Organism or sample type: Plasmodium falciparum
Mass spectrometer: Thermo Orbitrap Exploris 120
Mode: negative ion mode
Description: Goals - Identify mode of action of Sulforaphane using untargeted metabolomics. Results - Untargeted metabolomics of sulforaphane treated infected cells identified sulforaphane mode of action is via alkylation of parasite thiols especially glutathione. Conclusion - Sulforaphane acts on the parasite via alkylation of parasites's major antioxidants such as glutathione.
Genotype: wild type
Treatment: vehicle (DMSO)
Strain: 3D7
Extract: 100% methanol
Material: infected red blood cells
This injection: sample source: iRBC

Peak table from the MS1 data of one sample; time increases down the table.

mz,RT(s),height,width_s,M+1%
226.109,373,5.0e5,3,-
298.691,373,4.8e5,3,-
431.251,373,4.7e5,4,-
205.108,373,4.3e5,7,-
203.092,373,4.2e5,5,-
370.235,373,4.2e5,3,-
221.093,373,3.5e5,3,-
634.382,373,3.5e5,4,-
201.077,373,3.3e5,5,-
409.236,373,3.3e5,5,-
289.129,373,3.2e5,5,-
209.045,373,3.2e5,3,-
215.092,373,3.0e5,6,-
231.087,373,3.0e5,4,-
127.040,373,2.7e5,3,-
217.108,373,2.4e5,5,-
297.171,373,2.3e5,4,-
173.046,373,2.1e5,4,-
233.103,373,2.0e5,6,-
437.267,373,2.0e5,5,-
247.119,373,2.0e5,3,-
243.087,373,1.8e5,4,-
257.103,373,1.7e5,7,-
259.119,373,1.7e5,3,-
229.108,373,1.2e5,6,-
471.263,373,6.0e5,4,-
470.255,373,5.3e5,3,-
380.257,373,4.9e5,3,-
688.331,373,4.9e5,5,-
254.698,373,4.7e5,4,-
121.041,373,4.4e5,4,-
357.062,373,3.8e5,4,-
665.327,373,3.4e5,5,-
87.045,373,2.9e5,11,-
457.748,373,2.5e5,4,-
943.531,373,1.8e5,4,-
417.199,373,1.7e5,4,-
85.029,373,1.7e5,11,-
242.067,373,1.4e5,4,-
1030.354,374,1.1e5,4,-
955.689,375,6.5e5,72,58
969.705,375,4.5e5,75,59
983.720,375,1.8e5,64,56
834.587,375,1.1e5,30,-
90.010,376,9.7e4,97,-
765.527,376,9.0e4,44,-
156.067,376,6.5e4,24,-
177.023,377,1.5e5,14,-
768.555,377,8.2e4,18,-
746.563,377,6.6e4,45,-
809.517,377,6.4e4,43,-
823.590,378,1.2e5,45,-
715.512,379,1.2e5,62,-
865.573,379,9.5e4,65,-
122.025,379,8.4e4,10,-
844.572,379,6.9e4,42,-
307.212,379,6.0e4,92,-
536.236,380,1.4e5,16,28
495.323,380,7.6e4,20,-
872.658,380,5.9e4,19,-
812.497,381,1.4e5,13,51
371.066,381,6.8e4,80,-
133.992,382,5.4e5,14,-
639.445,382,8.6e4,19,-
295.182,382,6.7e4,57,-
744.556,382,4.4e5,56,-
885.550,382,8.6e4,60,-
712.493,382,8.5e4,50,-
220.147,382,6.8e4,50,-
213.186,383,7.1e4,81,-
599.305,383,6.2e4,10,-
451.349,384,7.0e4,5,-
469.278,384,6.8e4,12,-
835.590,384,5.9e4,25,-
168.067,385,2.4e5,11,-
93.020,385,1.1e5,24,-
767.544,385,9.7e4,49,-
288.156,385,8.7e4,22,-
877.693,386,1.1e5,35,-
328.155,386,7.0e4,57,-
792.557,387,7.1e4,77,-
342.135,387,6.6e4,33,-
309.129,388,1.3e5,17,-
451.312,388,6.2e4,5,-
111.000,389,1.1e5,92,-
719.483,389,6.4e4,16,-
862.554,390,1.0e5,68,-
847.591,391,1.1e5,44,-
750.545,391,1.1e5,68,-
319.231,391,1.0e5,71,-
529.242,392,1.4e5,14,-
398.183,392,8.2e4,17,-
732.529,392,7.9e4,26,-
469.340,392,5.8e4,36,-
196.867,393,1.3e5,80,-
75.010,393,8.8e4,4,-
451.349,393,6.2e4,12,-
895.624,394,9.0e4,24,55
309.170,394,8.1e4,36,-
293.196,395,1.1e5,85,-
462.246,395,9.1e4,73,-
669.456,396,3.2e5,26,34
169.098,396,1.5e5,95,-
194.869,396,1.4e5,67,-
691.458,396,8.5e4,56,-
375.188,396,6.9e4,36,-
82.728,396,6.1e4,83,-
214.833,397,7.8e4,31,-
736.492,397,6.3e4,63,48
761.358,398,6.8e4,15,-
405.178,398,6.6e4,20,-
245.129,400,1.0e5,16,-
494.225,400,9.2e4,18,-
205.832,400,6.2e4,68,-
142.066,401,1.6e5,13,-
623.268,401,1.4e5,15,38
397.144,402,8.2e4,12,-
93.020,402,6.2e4,6,-
746.540,403,7.2e4,59,-
74.991,404,1.4e5,107,-
548.321,404,7.1e4,72,-
401.183,405,1.4e5,19,27
93.020,406,7.5e4,5,-
616.372,407,7.7e4,55,-
178.051,408,1.2e5,13,-
589.328,409,1.6e5,93,-
307.166,409,6.8e4,80,-
591.344,410,4.0e5,95,-
107.934,410,1.2e5,102,-
626.295,411,6.1e4,14,-
741.527,412,7.5e4,49,-
260.104,413,1.2e5,16,-
168.050,413,9.0e4,70,-
93.020,413,8.3e4,4,-
218.103,413,1.7e5,16,-
796.436,413,7.7e4,51,-
253.086,414,7.7e4,68,-
164.035,417,1.5e5,73,-
522.268,417,1.0e5,16,-
701.392,418,2.9e5,18,39
105.936,418,2.6e5,104,-
93.020,418,7.1e4,6,-
249.055,419,1.8e5,20,-
740.524,420,1.4e5,67,-
795.434,420,1.2e5,65,-
344.183,420,7.4e4,15,-
87.009,421,4.7e5,19,-
879.511,421,1.0e5,13,-
927.560,421,9.2e4,18,-
286.079,421,7.1e4,61,-
652.339,422,6.7e5,15,35
732.529,422,7.9e4,18,-
300.135,423,2.6e5,23,-
878.507,424,1.8e5,16,-
166.984,424,6.2e4,39,-
817.512,424,1.1e5,73,-
195.033,425,6.6e5,16,-
341.146,425,2.6e5,16,-
499.252,425,1.7e5,16,-
213.124,425,1.6e5,21,-
673.367,425,9.5e4,14,-
773.486,426,6.9e4,77,-
359.125,430,3.4e5,14,15
547.317,430,2.7e5,109,-
219.175,430,1.7e5,297,27
512.345,430,5.8e4,59,-
725.326,431,6.6e4,21,95
185.155,431,6.4e4,99,-
618.391,431,6.4e4,47,-
412.220,432,4.4e5,16,-
372.189,432,1.1e5,17,-
165.041,433,2.5e5,25,-
678.446,433,6.8e4,37,-
592.347,434,1.3e5,95,-
130.051,434,1.2e5,47,-
185.082,435,3.3e5,11,11
93.020,435,8.0e4,10,-
377.142,435,9.5e4,37,-
413.224,436,7.4e4,16,-
650.319,439,8.0e4,12,-
251.059,439,6.5e4,9,-
96.970,441,1.3e5,104,-
398.204,441,7.7e4,15,-
93.001,441,6.6e4,49,-
649.410,442,1.1e5,21,47
185.106,442,1.1e5,20,-
373.225,442,8.0e4,18,-
116.929,443,1.9e5,82,-
732.530,443,7.0e4,15,-
421.220,444,7.6e4,12,-
194.906,444,7.1e4,37,-
93.020,444,6.8e4,5,-
173.093,445,1.4e5,23,-
531.255,445,7.3e4,11,-
534.235,446,7.6e4,14,-
580.285,446,1.1e5,18,-
616.339,446,7.3e4,13,-
789.481,447,1.2e5,13,43
275.047,447,6.1e4,39,-
547.733,448,1.5e5,14,54
